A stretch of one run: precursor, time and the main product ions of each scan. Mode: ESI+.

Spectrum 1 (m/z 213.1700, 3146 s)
157.102:9999
171.118:4229
198.142:3985

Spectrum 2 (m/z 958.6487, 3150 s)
247.198:770
356.729:671
439.265:381
453.054:597
509.426:775
511.670:338
547.711:483
582.384:350
602.231:324
609.086:352
610.490:415
621.330:9999
636.004:632
648.091:1171
661.679:428
666.788:467
674.565:496
701.452:466
747.619:627
770.457:473
782.273:598
873.958:714
885.586:1390
896.539:378
899.796:399
901.823:1412
902.434:900
914.792:376
940.042:601
940.964:2629
941.734:841

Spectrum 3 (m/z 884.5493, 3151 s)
184.056:999
371.880:1862
496.419:762
506.444:1277
520.267:1882
537.207:887
555.674:2867
571.648:639
593.348:1403
602.310:6336
624.652:7713
628.389:3423
629.579:2180
632.471:840
639.559:1471
642.240:1094
643.713:842
658.882:840
670.479:1031
686.462:1776
710.384:1469
767.027:2050
789.071:765
803.283:2261
810.845:1008
811.654:1061
822.568:765
826.390:1580
828.581:2151
833.509:1177
840.898:1159
844.179:4904
847.250:1484
849.604:5697
866.742:9999
867.613:1703

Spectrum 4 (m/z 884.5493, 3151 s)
184.102:2826
219.187:1336
246.009:727
255.227:745
283.108:741
315.230:1345
464.525:1137
525.451:828
553.137:4153
570.987:861
583.195:1779
604.784:891
609.737:2159
619.796:1385
621.440:2049
624.858:3111
628.448:860
629.710:9827
643.141:2773
658.531:1121
678.553:2268
686.645:1210
699.683:2955
743.699:868
744.484:1856
772.887:1057
800.104:3218
816.724:1362
827.385:1354
828.292:1791
831.767:1280
842.136:3528
848.813:1143
849.644:2859
866.440:9999
867.554:2464

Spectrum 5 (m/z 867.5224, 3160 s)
247.116:440
269.240:402
293.197:548
311.176:1595
385.318:9999
387.272:825
435.347:685
438.968:510
465.327:563
481.304:347
483.322:662
491.384:471
579.350:876
580.391:3581
581.488:5746
600.259:807
601.279:616
603.418:456
621.637:657
646.350:401
649.404:575
656.347:509
657.525:1238
686.575:431
695.515:3964
697.669:580
757.602:689
769.670:551
782.669:394
808.775:381
810.821:1199
811.495:2763
822.359:490
831.567:819
849.558:8222
850.880:459

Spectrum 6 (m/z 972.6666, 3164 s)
293.120:309
337.242:600
554.441:715
561.714:729
584.489:535
586.531:412
605.647:793
621.448:9999
631.915:1244
643.943:1398
724.784:417
732.570:437
782.619:568
785.485:872
832.472:1301
834.724:731
852.540:806
887.743:1125
909.797:767
912.452:507
914.130:682
916.403:727
936.630:501
937.874:2038
939.804:461
944.787:345
954.766:2693
955.466:961

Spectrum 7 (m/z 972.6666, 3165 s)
328.665:825
363.249:501
367.286:845
473.236:646
548.738:495
561.805:1531
565.349:480
569.280:933
588.946:1187
602.514:744
604.187:743
605.802:1273
612.349:541
620.607:554
621.410:9999
623.766:975
654.490:375
656.858:527
675.639:442
678.897:396
687.535:688
701.266:592
702.232:1313
706.509:514
718.729:534
749.507:526
754.403:847
784.893:815
846.197:685
887.794:1074
898.746:377
902.706:433
913.029:416
916.695:2036
936.191:500
954.858:3227

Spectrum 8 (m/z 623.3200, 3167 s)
147.118:593
148.121:304
189.165:142
190.168:130
223.053:106
239.049:128
244.999:474
246.003:131
295.112:189
296.114:185
321.031:154
322.035:128
377.095:310
378.098:402
379.098:154
433.157:1809
434.160:3049
435.163:1368
566.256:93
623.322:9999

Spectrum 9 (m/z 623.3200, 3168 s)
215.159:309
241.140:307
271.313:476
272.195:522
273.290:382
279.092:443
280.110:310
295.083:329
296.193:324
335.291:319
336.177:765
337.153:548
352.204:400
377.106:606
378.099:784
417.183:1977
433.200:3479
434.183:5688
435.175:1515
453.184:322
454.162:471
455.157:266
509.262:377
510.209:1615
511.208:2180
565.411:345
566.341:2719
567.279:5785
623.322:9999

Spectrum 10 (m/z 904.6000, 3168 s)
219.241:1179
233.177:303
469.322:356
552.409:2685
553.388:4804
574.308:351
581.651:398
621.025:304
623.386:309
644.410:588
645.422:791
687.455:490
701.546:1950
756.576:701
757.598:2470
770.685:1958
771.603:9999
799.432:916
859.578:1544
869.765:541

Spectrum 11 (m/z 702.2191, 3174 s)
184.088:2263
185.034:327
207.037:399
223.051:679
270.219:331
281.058:1131
297.121:323
311.242:362
313.301:2539
339.360:2932
355.041:1493
364.354:9999
371.030:1335
389.174:357
390.308:6664
429.207:2780
430.274:398
445.192:4223
496.237:1709
503.678:344
513.203:314
519.182:606
533.451:343
540.509:540
561.635:1809
582.502:322
613.360:474
644.407:446
645.588:594
646.497:357
658.235:367
666.973:2505
667.886:342
683.888:917
684.654:5346
685.751:857

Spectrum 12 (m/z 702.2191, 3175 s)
184.120:1863
184.952:350
207.038:387
223.070:1020
266.969:362
281.182:643
297.095:608
313.343:2407
339.370:3191
355.166:626
364.387:9999
371.183:2051
390.287:5722
407.345:491
408.341:337
429.200:2839
440.317:524
445.194:3781
463.212:471
484.380:311
496.320:850
561.598:1233
596.188:356
639.174:386
644.467:430
646.419:315
658.899:620
665.651:593
667.268:3193
684.640:4074
685.642:931

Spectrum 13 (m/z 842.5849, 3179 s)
106.891:429
121.862:420
140.073:420
184.075:9999
185.076:572
219.176:961
259.174:945
260.173:469
276.700:439
293.056:453
448.538:528
508.768:473
552.889:484
565.993:431
603.691:500
624.370:1130
827.411:422

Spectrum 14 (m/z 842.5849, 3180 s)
184.109:2069
207.157:1584
343.302:2017
406.429:1263
414.916:1088
419.277:1330
455.373:946
457.535:1209
480.456:1310
505.186:1573
545.511:845
589.713:1420
617.503:1282
623.442:3675
624.354:5325
625.335:3637
653.090:1015
655.638:2071
657.658:6324
659.729:1676
662.585:925
701.777:1336
715.364:805
731.948:1300
752.158:1436
756.464:1147
757.733:2635
760.699:1089
777.467:1051
782.904:1033
783.820:1150
787.499:3253
796.492:1519
807.594:5943
824.714:9999
825.691:7122

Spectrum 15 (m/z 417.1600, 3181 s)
117.011:9999
147.022:2688
147.118:1759
159.022:319
165.032:2453
210.994:806
215.085:395
229.004:2104
305.036:1042
331.088:583
361.099:2815
387.151:412
417.162:9726

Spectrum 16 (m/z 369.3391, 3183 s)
81.057:1794
83.090:1392
95.082:3058
97.096:2587
109.113:1820
111.108:1895
113.143:407
123.100:1744
125.081:1196
135.144:310
137.064:1154
139.141:494
151.178:773
187.171:308
215.232:317
257.066:418
277.284:1559
293.301:384
295.303:2778
297.354:503
313.311:9999
327.329:631
350.411:320
351.367:5678

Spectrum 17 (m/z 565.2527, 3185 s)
241.169:380
271.170:923
279.054:537
281.285:426
309.326:450
335.146:1909
453.103:646
509.242:9999

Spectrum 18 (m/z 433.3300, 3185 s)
98.985:1326
147.118:3136
149.025:6058
163.017:475
167.035:450
189.165:978
215.144:930
223.054:1087
244.999:8098
279.117:1352
321.031:3905
377.095:9999

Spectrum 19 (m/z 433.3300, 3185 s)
127.104:1220
141.135:1142
245.042:671
275.237:999
279.180:1131
289.248:826
293.159:1913
307.214:1143
321.041:1581
377.143:9999
378.127:395
415.481:958

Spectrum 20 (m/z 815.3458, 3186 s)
116.969:2871
163.113:537
184.075:9013
185.078:810
195.038:9999
219.176:1573

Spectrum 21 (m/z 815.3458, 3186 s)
183.997:1730
194.946:9999
219.106:1075
574.376:872
602.342:644
630.274:4438
658.448:3569
674.547:702
685.048:352
686.335:7802
770.525:392
796.500:405
797.680:536

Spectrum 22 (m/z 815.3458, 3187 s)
184.004:1658
195.016:9696
219.156:906
574.346:1323
602.341:461
630.310:5058
634.727:374
658.433:4113
674.628:450
684.988:485
686.381:9999
796.722:381
797.720:548

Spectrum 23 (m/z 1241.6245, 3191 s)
312.370:851
321.099:511
433.174:586
621.548:9999
737.568:1662
901.149:2092
916.812:1136
989.660:1553
1111.443:1902
1134.536:3474
1156.786:1091
1167.938:2549
1184.309:1944
1204.571:4069
1222.429:1876
1223.917:4956

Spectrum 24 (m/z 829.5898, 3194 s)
184.075:1473
219.176:9999
392.182:335
610.354:673
646.498:326

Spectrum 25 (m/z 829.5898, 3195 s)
203.193:903
219.113:9999
309.306:340
610.468:2353
611.522:777
612.452:457
672.585:413
724.229:431
769.492:1147
770.660:973
773.487:903
784.718:645
794.127:346
801.500:527
811.582:698
812.616:482

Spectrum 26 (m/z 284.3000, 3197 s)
102.129:278
111.105:333
116.085:483
123.145:242
152.112:251
158.177:283
164.150:221
200.253:313
213.226:274
214.267:250
228.245:224
242.278:267
247.247:485
248.271:466
249.254:3078
256.249:356
267.318:6659
268.176:241
284.296:9999

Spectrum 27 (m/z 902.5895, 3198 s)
234.161:319
309.365:308
415.263:573
446.178:623
501.227:510
525.359:583
544.511:567
582.679:411
603.518:1032
615.710:1114
621.457:3794
622.566:1390
629.176:1247
648.220:399
692.264:418
712.483:306
720.277:543
734.470:760
782.626:429
784.565:1426
804.711:1068
842.508:416
843.730:675
846.451:947
855.782:718
857.569:9999
858.394:416
867.637:1194
868.698:975
871.441:817
884.507:1379
885.667:3181

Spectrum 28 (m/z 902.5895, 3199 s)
283.270:1940
309.678:480
347.273:580
353.434:396
364.236:522
405.942:525
407.379:1209
486.416:475
493.370:371
516.798:374
519.568:536
521.478:705
603.653:992
616.624:496
621.378:732
646.379:523
648.280:612
660.108:514
670.624:796
691.467:461
708.837:872
723.738:384
782.701:827
800.646:447
817.629:432
843.557:440
846.391:1299
848.737:649
857.606:9999
866.914:748
884.781:733
885.670:1601

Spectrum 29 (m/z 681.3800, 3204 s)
475.330:339
586.257:652
616.307:836
621.417:1439
622.372:9999
623.852:320
625.474:1167
628.446:367
636.738:320
639.510:566
646.296:1440
649.553:477
663.541:703
673.165:1235

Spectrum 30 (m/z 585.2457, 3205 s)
211.127:1767
340.016:1271
566.670:318
568.135:9999

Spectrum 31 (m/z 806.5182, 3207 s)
125.001:586
152.008:2108
184.075:9999
219.176:1748
241.158:1308
370.177:3115
588.346:1180
806.514:3051

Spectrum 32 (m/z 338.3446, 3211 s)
149.147:316
184.187:387
198.158:384
212.233:448
226.096:450
240.281:535
254.255:520
268.282:410
282.324:471
303.271:5104
320.281:306
321.312:9999

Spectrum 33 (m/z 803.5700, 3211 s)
102.139:435
103.030:437
168.974:446
184.074:1814
219.176:9999
220.179:6742
221.182:1510
282.924:488
302.004:514
343.935:462
397.049:505
415.709:467
428.004:534
446.195:518
449.770:472
535.350:442
548.888:471
586.192:442
625.702:442
649.594:538
658.762:588
740.681:421

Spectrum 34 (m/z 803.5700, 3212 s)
203.080:647
204.144:438
219.119:9999
220.135:8022
221.124:2197
562.299:443
729.121:423
730.440:1828
784.657:334
785.730:1550
786.546:5200

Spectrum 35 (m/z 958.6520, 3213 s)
260.219:902
284.243:608
316.256:392
338.384:1825
369.772:561
446.490:698
545.791:499
563.938:1233
582.729:1147
598.407:460
601.627:947
612.527:541
621.364:3586
635.077:439
654.588:1260
659.852:476
667.375:395
678.536:721
696.443:385
707.469:1063
740.440:962
742.139:881
752.637:523
790.057:482
834.354:986
835.634:857
848.810:462
857.712:976
885.563:630
898.758:834
900.765:941
903.665:2207
912.902:398
923.785:1075
941.862:9999
949.617:1665

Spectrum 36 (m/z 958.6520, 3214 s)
281.169:503
334.263:865
335.314:561
338.358:1961
355.189:498
404.706:741
425.756:601
516.342:330
532.516:555
540.507:373
554.425:420
571.535:460
577.709:1944
606.527:436
621.289:1651
623.541:327
624.540:450
669.335:488
673.127:987
721.667:731
795.941:418
823.542:959
828.560:1118
834.473:377
886.846:614
889.599:548
899.315:305
900.802:979
902.657:2910
926.950:774
940.675:1878
941.741:9999
942.665:923
944.024:597

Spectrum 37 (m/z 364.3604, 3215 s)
100.107:9999
247.212:446
265.290:344
329.378:525
346.241:419
347.309:1723

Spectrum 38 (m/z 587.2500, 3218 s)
211.166:1044
213.256:502
342.133:841
568.718:494
570.158:9999

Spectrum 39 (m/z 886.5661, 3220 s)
283.228:7186
301.188:2791
311.340:2627
387.344:4231
416.119:3615
434.339:2733
455.695:3275
468.183:4703
481.270:2635
503.405:2683
509.290:2546
591.549:5862
623.175:6141
665.482:2965
668.389:9999
681.181:3543
685.764:5211
709.217:3263
717.122:3403
725.583:4838
746.550:2856
759.780:2697
766.629:3119
812.641:2813
826.549:4621
827.728:9334
828.624:4985
831.966:3884
840.922:2989
850.860:4015
851.922:3381
854.541:7682
855.235:4525
860.249:5558
868.661:8164
873.347:9098

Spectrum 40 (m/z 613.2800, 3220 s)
95.086:355
109.102:301
388.123:498
389.125:373
443.183:475
444.184:2556
445.187:3332
499.244:728
500.247:5156
501.250:9999
557.316:558

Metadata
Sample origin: Mus musculus
Mass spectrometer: LTQ Orbitrap Velos
Preparation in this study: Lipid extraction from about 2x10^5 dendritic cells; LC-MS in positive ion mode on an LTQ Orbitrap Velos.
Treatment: mock inoculum
Time: 12 h
Method: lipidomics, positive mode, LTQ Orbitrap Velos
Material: dendritic cells
Project: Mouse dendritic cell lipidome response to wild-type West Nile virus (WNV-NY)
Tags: omics, proteomics, West Nile virus
